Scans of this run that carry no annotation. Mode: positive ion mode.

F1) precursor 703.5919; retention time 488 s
{59.063, 95},
{125.006, 30},
{133.088, 41},
{184.072, 745},
{305.237, 16},
{686.484, 93},
{703.595, 1000}

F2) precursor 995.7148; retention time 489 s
{184.073, 112},
{801.682, 1000},
{995.708, 196}

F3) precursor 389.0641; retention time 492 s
{116.968, 261},
{134.979, 35},
{152.989, 20},
{195.036, 1000},
{329.009, 15},
{371.054, 185},
{389.067, 63}

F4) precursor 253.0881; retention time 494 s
{59.063, 378},
{88.939, 21},
{114.954, 20},
{116.968, 651},
{134.978, 46},
{152.990, 21},
{195.036, 1000},
{253.087, 117}

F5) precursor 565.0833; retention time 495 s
{116.968, 26},
{195.036, 220},
{252.962, 11},
{268.951, 32},
{295.000, 16},
{298.351, 23},
{310.997, 57},
{329.006, 125},
{353.046, 30},
{369.856, 13},
{371.054, 1000},
{565.078, 119}

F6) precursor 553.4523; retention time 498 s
{59.062, 11},
{195.043, 29},
{264.272, 20},
{265.263, 32},
{299.352, 31},
{300.365, 22},
{473.347, 38},
{535.533, 67},
{536.317, 15},
{536.566, 36},
{553.455, 1000}

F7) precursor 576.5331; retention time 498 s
{59.064, 23},
{89.062, 11},
{127.114, 10},
{177.115, 27},
{203.183, 12},
{337.292, 21},
{382.212, 34},
{479.396, 38},
{496.430, 13},
{559.387, 117},
{559.481, 69},
{576.531, 1000}

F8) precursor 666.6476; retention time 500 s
{59.064, 74},
{250.253, 10},
{264.263, 27},
{270.279, 8},
{282.270, 7},
{282.282, 8},
{300.289, 9},
{311.295, 49},
{337.271, 34},
{337.297, 9},
{339.302, 6},
{367.331, 28},
{369.344, 66},
{407.305, 11},
{590.571, 38},
{621.309, 23},
{630.620, 48},
{631.410, 15},
{631.427, 9},
{631.563, 193},
{648.621, 150},
{649.572, 28},
{666.644, 1000}

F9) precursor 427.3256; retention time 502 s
{86.102, 13},
{101.060, 23},
{162.946, 91},
{180.953, 6},
{217.016, 7},
{222.015, 93},
{232.986, 42},
{233.172, 14},
{240.036, 29},
{264.274, 55},
{265.270, 30},
{286.686, 16},
{406.333, 65},
{410.273, 107},
{418.325, 206},
{427.327, 1000}

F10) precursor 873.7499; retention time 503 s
{184.074, 154},
{815.699, 1000},
{873.748, 129}

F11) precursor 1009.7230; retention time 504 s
{184.073, 124},
{815.698, 1000},
{1009.725, 198}

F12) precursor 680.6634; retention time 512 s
{59.063, 151},
{264.269, 11},
{381.298, 16},
{383.316, 10},
{409.331, 9},
{439.206, 5},
{495.265, 22},
{551.327, 26},
{575.505, 11},
{604.604, 44},
{607.393, 36},
{622.611, 12},
{662.643, 10},
{663.453, 106},
{678.487, 5},
{680.665, 1000}

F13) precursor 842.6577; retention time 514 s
{116.968, 52},
{134.979, 29},
{184.073, 408},
{185.075, 56},
{195.035, 1000},
{264.263, 17},
{630.608, 20},
{630.633, 29},
{631.009, 39},
{701.638, 54},
{723.486, 21},
{782.625, 16},
{783.505, 16},
{784.573, 162},
{824.663, 17},
{824.691, 78},
{842.648, 877}

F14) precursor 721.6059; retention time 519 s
{59.063, 292},
{184.073, 43},
{195.036, 13},
{264.271, 21},
{278.278, 19},
{279.282, 11},
{580.534, 260},
{604.608, 97},
{622.610, 70},
{630.619, 68},
{632.625, 16},
{645.614, 12},
{645.636, 35},
{661.507, 25},
{663.636, 29},
{670.622, 44},
{703.468, 13},
{704.474, 45},
{704.544, 21},
{719.180, 17},
{719.424, 13},
{721.600, 1000}

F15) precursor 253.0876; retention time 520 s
{59.063, 370},
{88.938, 22},
{114.953, 32},
{116.968, 678},
{134.978, 52},
{152.987, 21},
{195.036, 1000},
{253.090, 104}

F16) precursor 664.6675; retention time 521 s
{59.063, 143},
{266.285, 27},
{278.286, 49},
{279.290, 73},
{280.292, 48},
{296.291, 38},
{297.300, 16},
{339.282, 20},
{496.266, 18},
{551.320, 13},
{552.326, 21},
{552.346, 19},
{584.479, 13},
{587.059, 18},
{606.626, 27},
{608.367, 13},
{608.401, 22},
{616.631, 25},
{628.621, 32},
{629.508, 14},
{629.541, 48},
{646.619, 107},
{646.640, 283},
{647.540, 21},
{647.562, 82},
{647.665, 42},
{647.690, 32},
{664.669, 1000}

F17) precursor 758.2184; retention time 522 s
{147.070, 6},
{184.074, 216},
{207.043, 27},
{221.085, 45},
{223.062, 9},
{225.039, 6},
{266.993, 8},
{268.971, 6},
{281.053, 139},
{299.069, 24},
{326.973, 19},
{341.018, 85},
{355.066, 60},
{359.028, 14},
{369.120, 7},
{402.113, 5},
{415.036, 74},
{429.087, 105},
{475.012, 14},
{496.336, 8},
{502.331, 8},
{503.109, 130},
{756.141, 7},
{758.220, 1000}

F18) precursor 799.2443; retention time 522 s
{59.062, 41},
{184.075, 102},
{217.018, 474},
{393.030, 32},
{411.046, 1000},
{587.036, 12},
{587.062, 67},
{603.144, 12},
{605.081, 315},
{740.547, 13},
{781.072, 26},
{782.605, 16},
{799.244, 509}

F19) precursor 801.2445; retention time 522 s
{59.064, 73},
{124.997, 34},
{184.072, 1000},
{195.033, 84},
{217.018, 70},
{219.176, 95},
{411.051, 29},
{412.042, 52},
{589.048, 30},
{607.062, 58},
{783.674, 35},
{801.244, 936}

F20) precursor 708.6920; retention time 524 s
{59.062, 103},
{302.305, 15},
{386.354, 28},
{495.261, 89},
{607.379, 53},
{607.399, 49},
{607.430, 7},
{632.629, 43},
{645.621, 49},
{645.646, 22},
{651.206, 22},
{663.438, 48},
{663.467, 51},
{663.645, 29},
{667.243, 102},
{667.329, 330},
{673.476, 30},
{691.468, 26},
{691.495, 8},
{708.694, 1000}

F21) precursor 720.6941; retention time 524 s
{59.063, 112},
{184.075, 11},
{489.408, 14},
{579.501, 15},
{579.530, 149},
{644.640, 39},
{652.652, 11},
{685.472, 27},
{703.604, 22},
{718.393, 11},
{720.689, 1000}

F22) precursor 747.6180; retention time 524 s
{59.062, 64},
{111.091, 10},
{184.072, 76},
{185.089, 30},
{262.256, 34},
{347.187, 9},
{370.349, 13},
{403.232, 10},
{433.351, 5},
{459.302, 11},
{553.617, 29},
{630.596, 47},
{630.611, 35},
{630.635, 50},
{648.626, 61},
{648.648, 13},
{730.522, 25},
{747.611, 1000}

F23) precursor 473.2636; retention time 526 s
{59.063, 173},
{116.970, 268},
{195.038, 1000},
{200.056, 50},
{237.084, 496},
{279.094, 407},
{369.004, 45},
{473.267, 484}

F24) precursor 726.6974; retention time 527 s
{59.061, 156},
{161.135, 15},
{165.093, 20},
{304.241, 13},
{337.279, 28},
{369.356, 61},
{370.341, 22},
{370.357, 59},
{453.341, 65},
{481.388, 118},
{495.441, 94},
{532.394, 27},
{551.536, 36},
{557.526, 36},
{579.567, 18},
{629.477, 38},
{668.603, 106},
{668.624, 274},
{668.668, 20},
{685.415, 30},
{685.452, 74},
{691.460, 20},
{691.568, 20},
{709.327, 31},
{709.507, 31},
{709.536, 31},
{709.613, 327},
{726.705, 1000}

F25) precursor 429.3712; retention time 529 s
{59.062, 20},
{116.969, 16},
{133.104, 15},
{137.096, 16},
{149.099, 17},
{163.112, 28},
{165.090, 264},
{177.090, 32},
{187.113, 24},
{191.110, 24},
{195.036, 76},
{201.125, 32},
{205.123, 35},
{219.146, 16},
{233.153, 23},
{235.065, 23},
{235.146, 14},
{247.171, 33},
{275.196, 17},
{303.227, 17},
{331.264, 19},
{371.053, 121},
{383.330, 104},
{384.332, 25},
{401.336, 18},
{411.355, 15},
{412.252, 47},
{429.374, 1000}

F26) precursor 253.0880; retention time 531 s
{59.063, 387},
{88.937, 25},
{114.952, 22},
{116.968, 645},
{134.979, 51},
{152.989, 23},
{195.036, 1000},
{253.089, 111}

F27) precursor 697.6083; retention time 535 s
{59.063, 256},
{60.064, 11},
{195.044, 12},
{259.232, 10},
{264.266, 40},
{265.268, 30},
{293.210, 11},
{360.331, 29},
{369.344, 38},
{369.360, 9},
{370.355, 94},
{580.532, 9},
{582.548, 103},
{600.482, 16},
{616.617, 9},
{621.631, 10},
{632.635, 13},
{633.627, 46},
{634.607, 31},
{634.639, 189},
{638.652, 13},
{639.639, 10},
{652.658, 76},
{679.628, 7},
{680.421, 12},
{680.557, 37},
{695.433, 13},
{697.603, 1000}

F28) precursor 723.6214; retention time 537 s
{59.063, 143},
{264.263, 15},
{264.276, 12},
{335.213, 9},
{580.337, 13},
{580.369, 49},
{580.539, 15},
{608.565, 26},
{632.650, 54},
{660.651, 32},
{663.169, 16},
{663.452, 8},
{663.532, 8},
{670.465, 16},
{706.501, 619},
{723.623, 1000}

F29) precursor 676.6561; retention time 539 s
{252.268, 17},
{262.251, 29},
{264.267, 209},
{278.284, 14},
{280.298, 15},
{282.278, 35},
{290.282, 36},
{292.300, 178},
{310.312, 26},
{616.179, 18},
{628.633, 24},
{640.631, 66},
{640.651, 30},
{658.647, 1000},
{676.648, 595}

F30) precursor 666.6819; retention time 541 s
{59.064, 132},
{155.066, 7},
{268.289, 13},
{268.305, 13},
{298.312, 27},
{311.290, 28},
{311.301, 14},
{313.282, 19},
{369.359, 65},
{393.331, 8},
{590.609, 6},
{608.610, 7},
{631.564, 60},
{648.620, 81},
{648.652, 125},
{648.670, 57},
{649.303, 61},
{666.678, 1000}

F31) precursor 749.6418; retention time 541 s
{59.064, 88},
{195.032, 21},
{252.269, 12},
{264.268, 303},
{282.274, 48},
{364.255, 14},
{432.346, 10},
{433.354, 44},
{433.376, 21},
{602.621, 12},
{614.609, 56},
{614.643, 40},
{632.631, 1000},
{650.648, 249},
{689.565, 46},
{709.377, 13}

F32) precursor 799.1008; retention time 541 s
{184.069, 14},
{184.079, 10},
{217.017, 493},
{264.270, 17},
{393.037, 43},
{411.044, 1000},
{587.057, 41},
{605.072, 234},
{605.135, 13},
{694.620, 28},
{799.099, 195}

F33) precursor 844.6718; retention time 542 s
{116.968, 38},
{184.074, 60},
{195.036, 644},
{237.081, 8},
{264.271, 9},
{632.631, 38},
{650.641, 14},
{786.600, 156},
{826.696, 10},
{844.670, 1000}

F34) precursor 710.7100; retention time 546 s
{59.063, 115},
{266.285, 8},
{278.284, 27},
{279.284, 19},
{296.297, 7},
{551.491, 5},
{629.644, 14},
{634.644, 22},
{647.652, 149},
{652.658, 25},
{665.660, 52},
{675.427, 6},
{675.594, 8},
{692.649, 7},
{693.452, 11},
{694.347, 8},
{708.422, 6},
{710.709, 1000}

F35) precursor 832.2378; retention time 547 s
{147.067, 17},
{184.072, 34},
{221.083, 38},
{225.044, 9},
{267.001, 11},
{281.049, 73},
{299.060, 14},
{341.021, 25},
{355.071, 237},
{369.123, 7},
{400.977, 7},
{415.023, 14},
{415.040, 26},
{429.086, 48},
{503.092, 9},
{503.110, 44},
{574.473, 7},
{577.134, 16},
{577.521, 6},
{600.512, 20},
{601.505, 6},
{649.507, 18},
{709.381, 9},
{772.608, 17},
{773.512, 41},
{774.623, 6},
{815.206, 6},
{832.237, 1000}

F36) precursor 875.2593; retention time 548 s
{59.063, 60},
{184.071, 105},
{185.082, 9},
{195.033, 17},
{231.056, 13},
{261.219, 7},
{411.051, 8},
{559.470, 10},
{575.490, 57},
{576.517, 21},
{577.472, 26},
{577.500, 27},
{577.513, 26},
{601.498, 46},
{601.538, 28},
{605.060, 28},
{680.987, 17},
{681.596, 10},
{797.930, 18},
{815.046, 12},
{815.614, 43},
{816.604, 18},
{816.679, 12},
{817.681, 18},
{817.728, 32},
{857.796, 19},
{858.516, 19},
{875.263, 1000}

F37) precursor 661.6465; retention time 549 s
{346.335, 57},
{360.349, 76},
{626.608, 1000},
{634.650, 11},
{644.613, 19},
{661.643, 137}

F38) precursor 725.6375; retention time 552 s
{59.063, 143},
{195.036, 13},
{264.261, 5},
{362.274, 9},
{542.486, 26},
{578.531, 5},
{628.497, 11},
{643.619, 7},
{646.626, 5},
{646.638, 7},
{648.663, 5},
{664.666, 5},
{666.480, 23},
{666.500, 6},
{667.234, 11},
{667.584, 5},
{667.671, 10},
{708.507, 21},
{708.608, 10},
{725.635, 1000}

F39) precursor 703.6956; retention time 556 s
{184.073, 46},
{195.035, 5},
{281.279, 6},
{300.296, 7},
{359.346, 6},
{360.351, 75},
{509.298, 9},
{640.623, 161},
{701.429, 13},
{703.693, 1000}

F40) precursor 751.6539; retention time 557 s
{59.063, 310},
{478.368, 95},
{710.356, 116},
{710.383, 501},
{751.646, 1000}

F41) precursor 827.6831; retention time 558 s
{59.063, 24},
{168.119, 8},
{184.073, 128},
{185.079, 13},
{195.032, 14},
{487.288, 9},
{528.389, 13},
{538.507, 14},
{549.475, 15},
{552.490, 15},
{641.629, 25},
{680.613, 25},
{681.598, 15},
{681.622, 15},
{767.549, 5},
{767.573, 32},
{767.609, 38},
{769.617, 32},
{785.575, 16},
{792.706, 55},
{810.611, 46},
{810.692, 28},
{810.720, 36},
{827.685, 1000}

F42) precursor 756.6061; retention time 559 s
{100.120, 5},
{184.074, 46},
{337.239, 247},
{355.254, 39},
{355.272, 10},
{397.300, 16},
{416.309, 11},
{439.373, 21},
{640.610, 20},
{696.581, 417},
{714.600, 21},
{756.602, 1000}

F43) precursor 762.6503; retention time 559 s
{184.073, 62},
{245.217, 8},
{263.241, 8},
{343.254, 16},
{422.330, 16},
{463.380, 71},
{465.392, 274},
{467.414, 8},
{491.410, 161},
{493.432, 10},
{517.426, 29},
{519.441, 85},
{545.457, 94},
{547.465, 49},
{573.487, 138},
{575.502, 10},
{579.511, 9},
{601.513, 62},
{680.616, 783},
{702.603, 39},
{745.623, 22},
{745.653, 18},
{762.648, 1000}

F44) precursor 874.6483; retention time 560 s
{195.035, 17},
{217.018, 416},
{575.452, 13},
{577.514, 16},
{601.482, 11},
{601.511, 18},
{615.484, 12},
{680.621, 1000},
{797.564, 17},
{814.518, 11},
{871.849, 11},
{874.646, 1000}

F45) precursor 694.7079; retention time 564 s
{59.063, 23},
{253.253, 11},
{407.261, 13},
{579.531, 1000},
{659.443, 15},
{676.675, 11},
{677.495, 15},
{680.626, 25},
{694.713, 189}

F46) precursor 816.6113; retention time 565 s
{184.073, 754},
{185.075, 114},
{195.037, 51},
{355.250, 38},
{601.538, 42},
{611.484, 28},
{636.539, 29},
{696.581, 220},
{754.548, 118},
{756.529, 31},
{756.606, 1000},
{757.525, 47},
{758.571, 909},
{758.782, 31},
{775.587, 77},
{781.715, 60},
{798.682, 81},
{799.674, 62}

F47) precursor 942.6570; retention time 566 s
{119.086, 87},
{184.072, 31},
{195.036, 57},
{369.353, 88},
{411.046, 41},
{421.214, 52},
{423.222, 10},
{487.432, 23},
{539.279, 1000},
{557.290, 126},
{605.077, 56},
{605.546, 38},
{615.473, 51},
{644.516, 13},
{651.522, 39},
{748.613, 42},
{884.714, 30},
{884.766, 15},
{907.750, 212},
{907.788, 177},
{925.615, 323},
{925.670, 120},
{942.666, 614}

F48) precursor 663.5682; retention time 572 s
{81.069, 9},
{121.099, 27},
{133.101, 11},
{135.117, 34},
{147.114, 23},
{147.122, 12},
{149.131, 29},
{161.137, 63},
{175.146, 21},
{179.142, 19},
{205.191, 14},
{215.179, 28},
{231.213, 10},
{243.206, 20},
{259.236, 21},
{273.259, 16},
{277.218, 87},
{293.204, 22},
{293.220, 17},
{295.229, 247},
{369.351, 694},
{495.266, 130},
{495.289, 14},
{551.306, 15},
{551.336, 104},
{607.372, 12},
{607.407, 63},
{663.563, 1000}

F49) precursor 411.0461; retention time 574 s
{59.062, 16},
{116.970, 40},
{149.025, 23},
{150.030, 29},
{195.038, 159},
{217.017, 1000},
{217.111, 16},
{293.004, 27},
{343.193, 20},
{376.232, 21},
{394.226, 24},
{411.043, 269}

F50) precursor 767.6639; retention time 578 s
{59.062, 249},
{184.071, 203},
{467.394, 392},
{468.406, 709},
{469.413, 843},
{470.421, 743},
{491.410, 295},
{492.414, 779},
{493.413, 866},
{494.424, 1000},
{520.453, 197},
{521.446, 572},
{522.442, 334},
{523.459, 243},
{548.465, 227},
{549.473, 536},
{550.474, 187},
{550.490, 247},
{551.497, 437},
{552.467, 250},
{576.493, 365},
{576.530, 191},
{577.501, 734},
{578.491, 185},
{578.513, 879},
{579.532, 416},
{580.534, 363},
{750.656, 255}

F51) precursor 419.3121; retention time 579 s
{57.074, 105},
{59.065, 122},
{71.086, 283},
{149.023, 1000},
{195.045, 663},
{298.898, 274},
{298.955, 68},
{299.017, 137},
{314.977, 70},
{358.942, 300},
{366.329, 303}

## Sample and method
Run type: pooled QC
Method: positive mode
Project: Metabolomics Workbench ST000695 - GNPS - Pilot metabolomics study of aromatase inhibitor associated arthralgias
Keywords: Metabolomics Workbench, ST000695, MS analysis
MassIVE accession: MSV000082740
